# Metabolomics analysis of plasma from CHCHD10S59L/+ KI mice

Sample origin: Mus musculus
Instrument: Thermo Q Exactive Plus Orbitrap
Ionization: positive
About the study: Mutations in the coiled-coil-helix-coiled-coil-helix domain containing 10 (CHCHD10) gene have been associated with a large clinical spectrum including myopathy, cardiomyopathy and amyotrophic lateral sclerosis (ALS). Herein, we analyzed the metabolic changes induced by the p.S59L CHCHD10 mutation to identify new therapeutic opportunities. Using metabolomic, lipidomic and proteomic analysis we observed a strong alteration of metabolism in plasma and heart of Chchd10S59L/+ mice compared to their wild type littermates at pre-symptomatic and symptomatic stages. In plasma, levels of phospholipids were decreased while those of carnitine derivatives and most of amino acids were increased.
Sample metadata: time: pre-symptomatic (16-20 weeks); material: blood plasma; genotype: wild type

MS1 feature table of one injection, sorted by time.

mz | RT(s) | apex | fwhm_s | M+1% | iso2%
583.354 | 433 | 4.0e5 | 3 | - | -
477.381 | 433 | 3.9e5 | 3 | - | -
838.565 | 433 | 2.7e5 | 3 | - | -
820.552 | 433 | 7.6e5 | 3 | 54 | -
785.531 | 433 | 4.0e5 | 3 | - | -
747.611 | 433 | 1.8e6 | 3 | - | -
784.560 | 433 | 2.6e5 | 3 | - | -
830.593 | 434 | 4.3e5 | 3 | 52 | -
718.577 | 434 | 3.2e5 | 6 | - | -
842.593 | 434 | 7.4e5 | 5 | 51 | 28
74.097 | 434 | 4.5e5 | 2 | - | -
814.598 | 434 | 3.8e5 | 3 | - | -
784.528 | 434 | 3.7e5 | 3 | - | -
427.818 | 434 | 3.3e5 | 3 | 50 | -
782.514 | 434 | 3.4e5 | 2 | 34 | -
72.082 | 434 | 4.1e5 | 4 | - | -
70.066 | 434 | 2.7e5 | 6 | - | -
88.076 | 435 | 1.1e6 | 7 | - | -
122.925 | 435 | 5.2e5 | 9 | - | -
773.557 | 435 | 2.6e5 | 3 | - | -
748.587 | 435 | 1.3e6 | 4 | 41 | 12
855.536 | 435 | 8.4e5 | 4 | 35 | -
832.572 | 435 | 7.3e5 | 6 | 46 | 25
86.061 | 435 | 5.8e5 | 2 | - | -
803.531 | 435 | 5.1e5 | 3 | - | -
426.810 | 435 | 2.7e5 | 2 | 78 | -
770.512 | 436 | 1.1e6 | 4 | 45 | -
112.896 | 436 | 2.7e5 | 8 | - | -
854.533 | 436 | 1.6e6 | 5 | - | -
836.519 | 436 | 4.7e5 | 5 | 50 | -
730.541 | 437 | 8.3e5 | 4 | - | -
822.566 | 437 | 6.4e5 | 5 | 54 | -
83.061 | 437 | 1.1e6 | 3 | - | -
125.000 | 437 | 6.0e5 | 1 | - | -
400.795 | 437 | 8.1e5 | 4 | 55 | -
98.985 | 437 | 5.5e5 | 3 | - | -
858.587 | 437 | 5.1e5 | 4 | - | -
731.544 | 437 | 3.8e5 | 4 | - | -
784.588 | 438 | 6.5e5 | 7 | 51 | -
355.202 | 438 | 3.6e5 | 3 | 32 | -
796.553 | 438 | 1.7e6 | 4 | 54 | -
812.547 | 438 | 1.1e6 | 5 | 44 | -
125.000 | 438 | 6.0e5 | 2 | - | -
852.514 | 438 | 3.2e5 | 7 | 46 | -
859.592 | 438 | 2.6e5 | 4 | 35 | -
399.787 | 438 | 2.6e5 | 5 | - | -
866.497 | 439 | 2.9e5 | 4 | 52 | 32
810.532 | 439 | 2.7e5 | 2 | 45 | -
73.029 | 439 | 2.8e5 | 28 | - | -
720.592 | 439 | 1.2e6 | 3 | 51 | 17
786.567 | 439 | 1.0e6 | 4 | - | -
784.551 | 439 | 3.1e5 | 4 | 47 | -
83.061 | 440 | 1.1e6 | 4 | - | -
74.097 | 440 | 5.7e5 | 6 | - | -
325.166 | 440 | 4.2e5 | 3 | 46 | -
802.562 | 440 | 7.6e5 | 3 | 62 | -
414.304 | 440 | 3.5e5 | 3 | - | -
720.556 | 440 | 8.8e5 | 3 | 45 | 13
787.570 | 440 | 5.0e5 | 4 | - | -
393.299 | 440 | 7.5e5 | 7 | 36 | -
72.082 | 440 | 5.0e5 | 3 | - | -
413.803 | 441 | 5.3e5 | 4 | 13 | -
391.789 | 441 | 3.9e5 | 8 | - | -
392.797 | 441 | 1.6e6 | 6 | 16 | -
98.985 | 442 | 3.5e5 | 3 | - | -
138.055 | 442 | 2.8e5 | 5 | - | -
802.525 | 442 | 1.6e6 | 5 | 52 | -
806.554 | 442 | 5.4e5 | 4 | 37 | 10
125.000 | 442 | 3.9e5 | 5 | - | -
706.540 | 442 | 1.9e6 | 3 | 40 | 11
804.541 | 442 | 1.5e6 | 5 | 42 | -
386.779 | 442 | 1.4e6 | 4 | 50 | -
794.534 | 442 | 1.2e6 | 4 | - | -
83.061 | 442 | 8.5e5 | 3 | - | -
776.619 | 442 | 3.3e5 | 3 | 68 | -
795.537 | 443 | 6.7e5 | 4 | - | -
141.959 | 443 | 6.5e5 | 20 | - | -
60.045 | 443 | 3.2e5 | 2 | - | -
770.537 | 444 | 7.2e5 | 4 | 60 | -
120.102 | 444 | 5.3e5 | 11 | - | -
61.041 | 444 | 4.2e5 | 3 | - | -
838.564 | 444 | 3.8e5 | 8 | 50 | -
830.557 | 444 | 2.1e6 | 12 | 48 | -
84.912 | 445 | 4.8e5 | 1 | - | -
324.229 | 445 | 3.7e5 | 6 | - | -
83.061 | 445 | 8.8e5 | 1 | - | -
756.520 | 445 | 2.5e5 | 4 | 45 | -
74.061 | 445 | 4.1e5 | 12 | - | -
172.095 | 446 | 1.6e6 | 4 | 8 | -
188.069 | 446 | 6.8e5 | 4 | 7 | 10
86.909 | 446 | 4.0e5 | 2 | - | -
125.000 | 446 | 2.5e5 | 13 | - | -
114.092 | 446 | 5.7e5 | 60 | - | -
759.539 | 446 | 2.7e5 | 4 | - | -
74.097 | 446 | 6.5e5 | 2 | - | -
144.982 | 446 | 5.4e5 | 10 | - | -
748.551 | 446 | 2.6e5 | 5 | 41 | -
810.532 | 446 | 6.8e5 | 3 | 48 | -
61.041 | 446 | 3.7e5 | 2 | - | -
72.082 | 447 | 5.0e5 | 2 | - | -
